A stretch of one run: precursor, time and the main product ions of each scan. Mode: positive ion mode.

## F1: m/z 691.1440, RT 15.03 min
mz         rel_int
=====================
691.638    5
691.479    6
691.403    8
691.143    999

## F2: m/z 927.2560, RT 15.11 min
mz         rel_int
=====================
927.339    9
927.253    999

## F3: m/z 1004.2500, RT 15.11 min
mz         rel_int
=====================
1004.253   999
1003.253   876

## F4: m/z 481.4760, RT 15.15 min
mz         rel_int
=====================
243.252    28
242.251    336
241.239    155
240.235    999
88.078     269

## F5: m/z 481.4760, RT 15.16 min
mz         rel_int
=====================
254.251    22
252.238    24
243.256    40
242.251    301
241.239    157
240.236    999
88.078     252

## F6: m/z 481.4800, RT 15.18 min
mz         rel_int
=====================
243.256    41
242.251    282
241.238    113
240.236    999
212.240    32
88.078     270

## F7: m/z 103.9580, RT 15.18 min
mz         rel_int
=====================
93.065     237
92.051     999
89.045     125
78.035     100
77.042     150
67.055     216
65.043     437
63.025     250

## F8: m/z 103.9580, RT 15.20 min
mz         rel_int
=====================
93.059     702
92.055     999
80.049     351
67.061     351
67.046     486
65.041     324

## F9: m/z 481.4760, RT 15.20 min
mz         rel_int
=====================
243.253    32
242.251    289
241.239    106
240.236    999
88.078     279

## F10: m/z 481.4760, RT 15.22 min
mz         rel_int
=====================
252.236    25
243.255    51
242.251    303
241.240    127
240.236    999
212.234    26
88.078     226

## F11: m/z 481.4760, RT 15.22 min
mz         rel_int
=====================
252.234    25
243.255    40
242.251    313
241.239    136
240.236    999
212.241    23
88.078     268
72.047     23

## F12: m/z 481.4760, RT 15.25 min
mz         rel_int
=====================
252.237    21
243.253    34
242.251    291
241.238    119
240.236    999
212.244    20
88.078     273

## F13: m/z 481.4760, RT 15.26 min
mz         rel_int
=====================
252.237    21
243.251    33
242.251    283
241.238    96
240.236    999
88.078     247

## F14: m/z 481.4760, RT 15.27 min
mz         rel_int
=====================
243.253    38
242.250    304
241.238    115
240.236    999
88.078     287

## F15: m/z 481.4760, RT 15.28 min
mz         rel_int
=====================
243.256    31
242.252    340
241.240    125
240.236    999
212.240    23
89.081     29
88.078     261
72.046     30

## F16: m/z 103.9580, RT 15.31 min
mz         rel_int
=====================
93.058     999
92.054     682
89.041     200
80.056     200
66.047     227
65.040     300

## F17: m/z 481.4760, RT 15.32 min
mz         rel_int
=====================
243.259    44
242.250    297
241.239    184
240.236    999
212.238    28
88.078     298

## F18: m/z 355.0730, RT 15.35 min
mz         rel_int
=====================
312.961    61
286.032    67
278.190    73
270.985    106
270.000    58
269.006    169
267.998    56
267.006    999
266.110    65
256.929    58
252.971    127
252.950    323
251.974    300
251.959    54
250.973    991
240.236    131
226.791    54
222.942    205
190.082    58
165.120    56
164.982    79
154.973    52
149.093    77
149.052    61
116.054    150
106.074    52
74.108     56
73.049     528

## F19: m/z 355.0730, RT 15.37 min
mz         rel_int
=====================
292.345    45
285.023    75
268.976    279
268.010    46
267.001    806
266.063    31
258.896    88
254.943    223
253.953    32
252.962    300
251.972    176
250.973    999
243.015    31
225.954    33
222.940    225
192.979    33
187.146    33
174.069    31
169.093    31
156.081    42
128.953    31
116.058    236
95.090     37
88.022     57
83.035     32
81.074     32
75.045     31
73.050     441

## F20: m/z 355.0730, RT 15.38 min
mz         rel_int
=====================
271.977    104
268.987    296
268.003    194
267.002    589
255.935    36
254.939    119
253.969    159
253.940    82
252.973    130
252.949    149
251.977    250
250.972    999
248.993    39
227.080    45
222.947    76
207.006    89
189.029    39
178.961    51
173.947    43
172.115    38
171.106    36
161.141    36
147.073    43
119.092    46
116.058    95
88.023     205
79.062     47
73.049     775

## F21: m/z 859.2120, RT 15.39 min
mz         rel_int
=====================
859.211    999
857.212    85

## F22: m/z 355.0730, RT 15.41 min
mz         rel_int
=====================
324.268    71
296.286    71
271.069    69
270.952    67
268.977    165
268.005    234
266.999    301
254.924    77
252.974    294
252.946    382
251.973    107
250.973    999
238.968    58
231.057    67
226.908    60
223.946    82
222.965    62
207.030    95
179.971    54
118.992    56
116.053    107
111.068    52
101.051    92
93.070     73
88.024     52
74.051     58
73.050     428
66.029     52

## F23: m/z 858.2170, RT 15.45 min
mz         rel_int
=====================
858.211    999
856.216    52

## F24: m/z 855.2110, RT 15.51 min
mz         rel_int
=====================
855.213    999

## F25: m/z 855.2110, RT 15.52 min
mz         rel_int
=====================
855.213    999

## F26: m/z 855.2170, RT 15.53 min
mz         rel_int
=====================
855.213    999

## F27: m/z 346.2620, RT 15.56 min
mz         rel_int
=====================
346.261    999
177.057    10
176.056    33
163.045    32
162.041    215
151.031    21
150.038    103
149.032    434
148.024    19
136.026    17
117.060    24
109.012    20

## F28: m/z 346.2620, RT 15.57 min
mz         rel_int
=====================
346.260    999
176.054    13
164.036    18
163.046    42
162.040    258
151.027    14
150.038    90
149.033    455
148.024    29
136.025    24
117.059    12
109.012    27

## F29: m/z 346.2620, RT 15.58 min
mz         rel_int
=====================
346.260    999
268.063    11
210.012    11
176.049    14
163.045    17
162.040    281
151.026    15
150.038    104
149.032    465
148.024    18
136.023    34
117.060    14
109.014    34

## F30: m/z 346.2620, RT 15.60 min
mz         rel_int
=====================
346.260    999
268.060    10
246.130    9
218.104    7
211.010    14
210.012    9
176.055    14
163.043    33
162.040    292
150.038    83
149.032    345
148.020    23
136.025    18
117.055    10
109.014    25

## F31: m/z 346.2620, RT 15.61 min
mz         rel_int
=====================
346.260    999
268.060    11
260.146    11
210.996    9
176.052    16
163.045    22
162.040    224
152.034    11
151.031    20
151.022    17
150.038    75
149.032    430
148.024    37
136.026    34
117.060    11
109.013    37
104.053    14

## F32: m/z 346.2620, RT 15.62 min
mz         rel_int
=====================
346.261    999
268.063    20
210.017    11
192.088    13
176.054    30
168.983    20
163.044    25
162.040    200
151.030    24
150.039    92
149.032    443
148.023    42
136.025    36
117.059    22
109.012    50

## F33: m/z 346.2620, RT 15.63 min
mz         rel_int
=====================
346.260    999
318.206    14
268.065    43
260.151    18
232.123    19
227.037    14
210.013    9
201.044    8
186.011    13
176.058    20
168.985    30
164.045    27
163.047    14
162.041    147
151.028    9
150.037    86
149.159    11
149.034    350
148.024    43
136.024    35
127.959    11
116.050    14
109.014    27
108.004    24
91.061     12

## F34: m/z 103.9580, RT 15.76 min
mz         rel_int
=====================
92.051     701
90.041     106
77.040     476
65.042     999

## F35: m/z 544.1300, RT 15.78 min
mz         rel_int
=====================
544.126    604
543.125    999

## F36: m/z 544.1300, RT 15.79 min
mz         rel_int
=====================
544.125    586
543.125    999

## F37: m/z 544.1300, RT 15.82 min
mz         rel_int
=====================
544.126    592
543.189    9
543.125    999

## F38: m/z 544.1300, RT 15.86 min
mz         rel_int
=====================
544.125    594
543.194    8
543.125    999

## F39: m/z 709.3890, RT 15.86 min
mz         rel_int
=====================
707.394    323
674.651    238
668.961    390
595.484    228
582.290    276
577.918    342
563.354    333
560.248    228
541.143    314
538.438    247
526.286    276
520.247    257
505.316    219
480.263    228
478.429    276
438.219    238
419.254    209
382.306    238
326.986    999
281.064    856
261.009    209
243.013    266
221.086    295
214.090    257
213.231    923
138.126    228
110.098    219
73.048     771

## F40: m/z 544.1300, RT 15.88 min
mz         rel_int
=====================
544.125    583
543.192    10
543.125    999

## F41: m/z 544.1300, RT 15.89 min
mz         rel_int
=====================
544.126    597
543.192    10
543.125    999

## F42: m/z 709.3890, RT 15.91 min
mz         rel_int
=====================
677.437    431
627.805    672
598.901    413
588.423    999
561.307    534
559.345    431
551.386    396
548.319    413
511.401    413
487.093    431
485.065    431
459.296    396
434.817    431
419.180    500
359.187    379
357.683    637
357.181    672
289.143    655
281.051    413
223.068    396
213.136    379
209.066    379
165.093    586
154.102    706
149.049    431
147.067    413
123.120    431
109.100    413

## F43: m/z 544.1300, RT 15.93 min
mz         rel_int
=====================
544.124    999
114.104    9

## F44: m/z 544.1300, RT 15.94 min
mz         rel_int
=====================
544.126    606
543.125    999

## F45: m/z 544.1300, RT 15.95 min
mz         rel_int
=====================
544.125    589
543.125    999

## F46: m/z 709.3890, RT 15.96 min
mz         rel_int
=====================
698.446    373
691.357    389
670.321    406
587.426    406
582.299    373
573.311    660
534.395    373
511.458    711
492.292    373
484.158    389
467.440    745
438.413    373
410.213    423
391.137    999
375.118    491
337.290    457
331.177    474
323.191    440
311.102    559
299.193    779
281.063    373
268.991    474
230.257    423
208.087    457
207.048    728
124.051    406
102.127    389

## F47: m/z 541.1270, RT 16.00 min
mz         rel_int
=====================
541.126    999

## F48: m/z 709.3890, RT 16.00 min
mz         rel_int
=====================
694.407    321
663.357    809
648.330    464
632.809    297
583.232    262
566.098    285
540.383    309
535.224    262
531.006    274
520.918    262
503.297    262
501.908    868
468.279    274
427.276    262
400.210    380
400.027    262
383.130    262
359.268    701
339.221    357
331.144    262
329.283    274
321.066    285
318.275    559
287.084    357
267.008    345
201.121    999
137.113    333

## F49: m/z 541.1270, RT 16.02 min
mz         rel_int
=====================
541.126    999
535.121    5

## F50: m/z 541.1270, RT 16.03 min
mz         rel_int
=====================
541.126    999
529.624    6

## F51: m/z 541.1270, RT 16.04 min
mz         rel_int
=====================
541.126    999
540.821    5

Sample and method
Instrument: Xevo G2 Q-Tof
Study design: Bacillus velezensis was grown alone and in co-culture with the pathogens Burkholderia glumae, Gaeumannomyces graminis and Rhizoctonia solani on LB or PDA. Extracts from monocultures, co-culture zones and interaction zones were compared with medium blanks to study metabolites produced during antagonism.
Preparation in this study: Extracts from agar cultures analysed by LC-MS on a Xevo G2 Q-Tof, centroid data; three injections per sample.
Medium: PDA
Run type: medium control
Study: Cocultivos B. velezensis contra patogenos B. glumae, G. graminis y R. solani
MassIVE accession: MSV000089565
